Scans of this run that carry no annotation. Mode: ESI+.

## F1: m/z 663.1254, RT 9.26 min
- [108.0841,694]
- [117.0898,555]
- [170.1103,486]
- [175.1401,638]
- [195.1583,791]
- [195.8042,694]
- [215.8177,638]
- [223.8057,486]
- [236.1622,569]
- [351.2263,555]
- [416.2559,486]
- [447.3044,999]
- [457.2985,541]
- [479.2941,486]
- [496.3333,625]
- [660.4365,736]
- [660.9756,541]
- [661.4531,930]

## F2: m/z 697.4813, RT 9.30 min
- [104.0787,93]
- [108.0856,208]
- [161.1204,93]
- [185.1137,88]
- [215.1661,85]
- [270.1927,120]
- [302.2119,96]
- [323.0733,110]
- [333.1766,101]
- [409.9489,90]
- [417.3077,93]
- [539.2952,90]
- [679.1257,88]
- [694.4745,120]
- [695.2188,222]
- [695.4913,99]
- [695.7433,159]
- [697.4772,999]

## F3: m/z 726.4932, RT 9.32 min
- [99.0818,168]
- [165.9594,72]
- [167.1052,72]
- [257.1642,81]
- [291.2154,96]
- [291.8570,113]
- [311.2724,72]
- [397.2641,81]
- [397.3609,108]
- [446.3119,84]
- [584.3842,77]
- [595.5474,81]
- [683.4155,93]
- [723.0589,77]
- [723.4932,98]
- [724.4113,86]
- [724.4954,117]
- [726.4927,999]

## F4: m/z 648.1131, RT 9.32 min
- [81.0307,796]
- [108.0865,931]
- [115.0770,965]
- [117.0917,677]
- [122.0690,593]
- [186.1230,914]
- [193.1426,610]
- [195.8042,661]
- [197.0754,999]
- [273.1882,813]
- [306.2105,610]
- [433.2763,593]
- [479.1902,610]
- [504.3866,610]
- [587.5443,610]
- [588.4681,677]
- [645.4739,796]
- [646.4958,593]

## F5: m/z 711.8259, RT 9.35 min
- [121.0618,882]
- [187.1089,790]
- [191.1382,999]
- [193.0863,743]
- [283.2701,766]
- [284.8699,766]
- [335.2211,743]
- [369.2744,697]
- [375.2415,766]
- [441.3147,790]
- [489.8194,790]
- [563.3913,906]
- [566.8671,860]
- [595.3959,813]
- [614.7526,813]
- [635.7555,743]
- [681.2503,766]
- [709.0306,766]

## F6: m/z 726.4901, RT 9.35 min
- [101.0960,75]
- [133.0966,88]
- [169.1139,90]
- [175.1358,80]
- [190.8937,106]
- [238.1438,80]
- [263.1716,85]
- [279.1709,88]
- [383.9298,90]
- [487.3116,88]
- [523.3962,95]
- [686.4371,124]
- [720.0052,82]
- [723.5709,75]
- [724.3530,90]
- [724.4856,129]
- [724.7493,88]
- [726.4922,999]

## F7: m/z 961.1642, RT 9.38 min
- [197.1118,51]
- [200.9641,52]
- [280.0986,49]
- [325.2014,51]
- [565.4872,68]
- [624.5186,62]
- [734.5184,52]
- [792.5435,78]
- [793.0381,72]
- [795.5466,62]
- [898.8737,68]
- [904.7620,60]
- [917.0336,62]
- [923.2097,74]
- [957.6451,60]
- [959.2638,52]
- [959.6450,130]
- [961.1669,999]

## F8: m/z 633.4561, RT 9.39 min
- [99.0781,175]
- [101.0953,151]
- [108.0845,206]
- [115.0730,172]
- [117.0921,340]
- [137.1080,374]
- [177.1147,220]
- [186.1234,185]
- [195.1480,158]
- [195.8054,264]
- [215.1486,175]
- [217.1107,175]
- [233.1685,237]
- [505.3119,130]
- [630.4388,161]
- [631.4396,999]
- [631.9415,316]
- [633.4608,330]

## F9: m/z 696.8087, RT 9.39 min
- [108.0855,132]
- [117.0922,135]
- [166.1289,151]
- [173.1032,165]
- [181.9664,99]
- [186.1272,115]
- [195.1479,145]
- [253.8535,129]
- [264.1755,112]
- [283.2627,99]
- [373.2390,104]
- [498.3877,104]
- [563.3921,118]
- [679.4777,102]
- [693.5293,104]
- [694.4634,102]
- [694.9847,137]
- [696.8013,999]

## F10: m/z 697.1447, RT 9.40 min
- [108.0855,98]
- [117.0916,74]
- [133.0837,95]
- [157.1214,130]
- [175.1372,135]
- [195.1423,78]
- [233.1728,130]
- [234.1898,89]
- [438.2913,79]
- [447.2878,78]
- [693.4529,74]
- [694.4780,101]
- [694.8112,132]
- [695.1471,138]
- [695.2474,96]
- [695.4703,149]
- [695.5140,116]
- [697.1400,999]

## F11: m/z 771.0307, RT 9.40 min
- [117.0875,236]
- [215.1347,153]
- [262.2496,161]
- [284.2631,165]
- [343.1892,149]
- [445.3147,134]
- [532.3428,138]
- [541.3743,138]
- [711.8221,208]
- [712.1691,307]
- [712.4861,315]
- [727.2322,145]
- [750.8073,142]
- [767.5435,153]
- [768.0448,263]
- [769.0604,165]
- [769.5026,232]
- [771.0318,999]

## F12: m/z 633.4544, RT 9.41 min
- [87.0466,141]
- [99.0776,96]
- [115.0735,146]
- [117.0910,242]
- [166.1271,199]
- [186.1203,109]
- [195.8045,154]
- [198.1133,93]
- [215.1509,170]
- [273.1965,149]
- [302.2104,93]
- [505.3326,154]
- [630.4188,138]
- [630.9129,162]
- [631.3519,120]
- [631.4402,999]
- [631.9344,359]
- [633.4514,120]

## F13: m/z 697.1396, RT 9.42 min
- [99.0795,101]
- [115.0753,89]
- [117.0945,208]
- [137.0525,89]
- [175.1335,97]
- [190.8999,140]
- [204.1532,78]
- [302.2104,82]
- [313.2112,95]
- [447.2890,95]
- [464.3406,74]
- [619.8680,80]
- [632.9872,72]
- [694.9836,109]
- [695.1130,109]
- [695.2253,136]
- [695.4716,155]
- [697.1445,999]

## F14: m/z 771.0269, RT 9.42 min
- [207.2092,116]
- [244.1656,110]
- [262.2514,106]
- [283.2590,106]
- [300.1896,106]
- [349.2029,100]
- [359.2103,103]
- [359.2414,100]
- [445.2857,110]
- [512.8411,100]
- [626.4230,110]
- [711.4728,322]
- [711.8203,136]
- [755.1495,100]
- [767.5470,169]
- [768.5778,123]
- [769.0463,119]
- [771.0297,999]

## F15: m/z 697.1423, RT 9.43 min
- [87.0404,152]
- [99.0780,81]
- [101.0952,59]
- [115.0737,184]
- [175.1363,130]
- [190.8998,120]
- [215.1573,81]
- [233.1791,75]
- [254.1798,129]
- [303.8791,58]
- [339.8883,77]
- [438.2808,61]
- [505.3318,61]
- [678.9473,59]
- [694.9738,90]
- [695.2209,302]
- [695.4865,155]
- [697.1364,999]

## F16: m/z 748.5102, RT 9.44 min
- [209.0782,151]
- [217.1053,183]
- [221.1258,94]
- [277.1796,123]
- [283.1541,86]
- [389.2531,91]
- [479.1649,88]
- [507.3130,86]
- [579.2585,106]
- [640.1633,97]
- [671.4568,151]
- [697.1482,97]
- [745.5073,351]
- [745.8497,300]
- [746.1615,362]
- [746.2156,97]
- [746.5209,320]
- [748.5128,999]

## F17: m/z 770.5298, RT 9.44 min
- [87.0430,174]
- [101.0903,203]
- [217.1746,141]
- [281.8540,137]
- [283.2605,311]
- [286.8710,129]
- [316.1877,124]
- [409.2460,129]
- [441.2249,124]
- [526.8586,195]
- [645.4661,129]
- [711.4802,207]
- [745.8334,129]
- [767.5070,137]
- [767.6128,220]
- [768.0584,386]
- [768.5500,485]
- [770.5257,999]

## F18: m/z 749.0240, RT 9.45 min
- [79.0520,61]
- [233.1768,79]
- [265.1711,69]
- [266.1981,63]
- [267.1643,65]
- [273.1942,63]
- [283.2207,79]
- [283.2666,165]
- [284.2688,65]
- [696.8072,142]
- [734.6506,63]
- [745.5156,211]
- [745.8405,244]
- [746.0411,89]
- [746.1700,394]
- [746.5255,223]
- [747.0446,75]
- [749.0179,999]

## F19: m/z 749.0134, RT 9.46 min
- [108.0858,112]
- [125.0779,77]
- [161.1227,86]
- [283.2642,143]
- [389.2513,77]
- [431.3915,81]
- [575.8834,84]
- [608.0876,106]
- [697.1409,103]
- [744.7770,101]
- [745.4958,275]
- [745.8391,418]
- [746.1749,277]
- [746.4939,290]
- [746.7879,103]
- [746.8380,130]
- [747.4894,106]
- [749.0135,999]

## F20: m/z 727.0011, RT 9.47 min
- [166.1312,52]
- [167.1400,61]
- [235.1492,50]
- [259.1700,52]
- [283.2657,114]
- [339.9058,47]
- [373.2653,52]
- [386.2492,53]
- [439.7896,47]
- [498.8407,52]
- [636.5019,47]
- [674.0511,50]
- [720.5159,50]
- [724.0240,103]
- [724.2566,56]
- [724.5211,75]
- [725.5000,127]
- [727.0024,999]

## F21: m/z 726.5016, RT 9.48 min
- [87.0421,51]
- [178.1118,41]
- [185.1178,44]
- [239.2322,56]
- [283.2677,65]
- [303.1429,59]
- [341.2410,50]
- [349.9156,41]
- [623.5200,45]
- [665.4384,55]
- [677.4440,48]
- [685.4399,76]
- [723.3123,59]
- [723.4527,140]
- [724.0254,76]
- [724.4791,78]
- [724.5337,131]
- [726.5009,999]

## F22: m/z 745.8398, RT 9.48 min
- [215.1422,91]
- [237.0015,91]
- [267.1653,127]
- [283.2652,236]
- [299.1847,91]
- [302.2095,95]
- [305.8697,109]
- [313.2133,113]
- [398.2714,144]
- [400.2407,91]
- [411.1576,91]
- [495.3299,98]
- [609.4335,95]
- [664.4304,123]
- [692.7797,88]
- [743.5616,162]
- [743.6166,148]
- [745.8406,999]

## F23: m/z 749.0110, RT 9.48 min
- [137.0575,103]
- [159.1370,103]
- [166.1250,224]
- [173.0821,115]
- [203.1466,93]
- [237.1591,112]
- [283.2667,286]
- [289.1556,125]
- [582.4435,96]
- [697.1489,115]
- [745.5101,592]
- [745.5988,103]
- [745.8367,928]
- [746.1727,999]
- [746.4988,641]
- [746.8303,252]
- [747.5025,143]
- [749.0136,915]

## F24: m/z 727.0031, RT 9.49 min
- [99.0786,37]
- [173.0793,51]
- [175.1347,47]
- [224.1466,46]
- [283.2566,94]
- [323.7529,39]
- [381.3272,43]
- [395.0059,38]
- [396.2546,38]
- [402.9479,46]
- [502.9960,44]
- [667.4775,53]
- [685.4463,46]
- [699.0085,46]
- [724.0349,64]
- [724.5233,76]
- [725.0176,85]
- [727.0019,999]

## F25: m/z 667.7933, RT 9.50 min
- [87.0409,253]
- [99.0802,199]
- [108.0841,299]
- [117.0918,368]
- [137.1069,356]
- [166.1305,199]
- [175.1297,375]
- [206.1480,138]
- [215.1478,260]
- [283.2676,222]
- [286.8654,222]
- [287.1941,153]
- [438.2890,375]
- [491.3061,180]
- [607.4111,176]
- [664.4229,172]
- [665.3224,260]
- [667.7891,999]

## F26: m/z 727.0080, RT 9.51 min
- [81.0299,263]
- [87.0419,186]
- [89.0583,163]
- [108.0852,136]
- [117.0903,259]
- [215.1459,143]
- [233.1733,155]
- [283.2707,136]
- [292.1930,182]
- [434.9763,132]
- [460.2963,132]
- [621.4254,136]
- [667.7762,228]
- [687.4623,182]
- [705.9785,136]
- [724.0153,209]
- [724.5201,271]
- [727.0017,999]

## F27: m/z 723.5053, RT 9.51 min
- [206.1388,457]
- [283.2688,999]
- [305.8748,514]
- [320.8849,557]
- [359.2418,457]
- [371.2370,542]
- [410.2955,500]
- [419.2798,471]
- [438.7928,514]
- [447.2933,614]
- [465.2914,500]
- [511.3402,699]
- [597.1609,471]
- [642.9818,471]
- [685.4460,485]
- [720.4953,542]
- [721.4683,457]
- [721.8090,471]

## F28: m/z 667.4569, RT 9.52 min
- [108.0836,123]
- [117.0888,118]
- [166.1291,63]
- [195.7987,62]
- [215.1537,62]
- [216.1018,99]
- [235.1964,63]
- [267.1730,131]
- [273.1863,79]
- [283.2628,122]
- [293.1973,99]
- [503.3257,88]
- [505.3446,62]
- [664.4294,85]
- [664.4750,66]
- [664.9557,96]
- [665.4250,79]
- [667.4528,999]

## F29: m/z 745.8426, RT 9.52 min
- [115.0804,67]
- [175.1420,85]
- [263.1690,67]
- [274.1855,67]
- [284.2729,89]
- [302.2032,67]
- [311.2145,67]
- [374.2280,85]
- [466.3024,87]
- [537.7896,71]
- [584.3807,71]
- [660.4633,125]
- [668.1154,67]
- [739.1893,71]
- [741.1042,78]
- [742.5706,80]
- [742.7831,62]
- [745.8375,999]

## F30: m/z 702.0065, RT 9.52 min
- [124.0776,397]
- [131.0112,397]
- [195.1487,561]
- [223.1001,438]
- [235.1742,452]
- [253.1498,507]
- [283.2608,411]
- [403.2529,452]
- [417.8485,411]
- [461.3239,438]
- [486.3221,411]
- [590.3924,753]
- [640.9126,520]
- [665.4741,424]
- [683.3527,424]
- [698.4788,493]
- [699.5203,999]
- [699.5695,575]
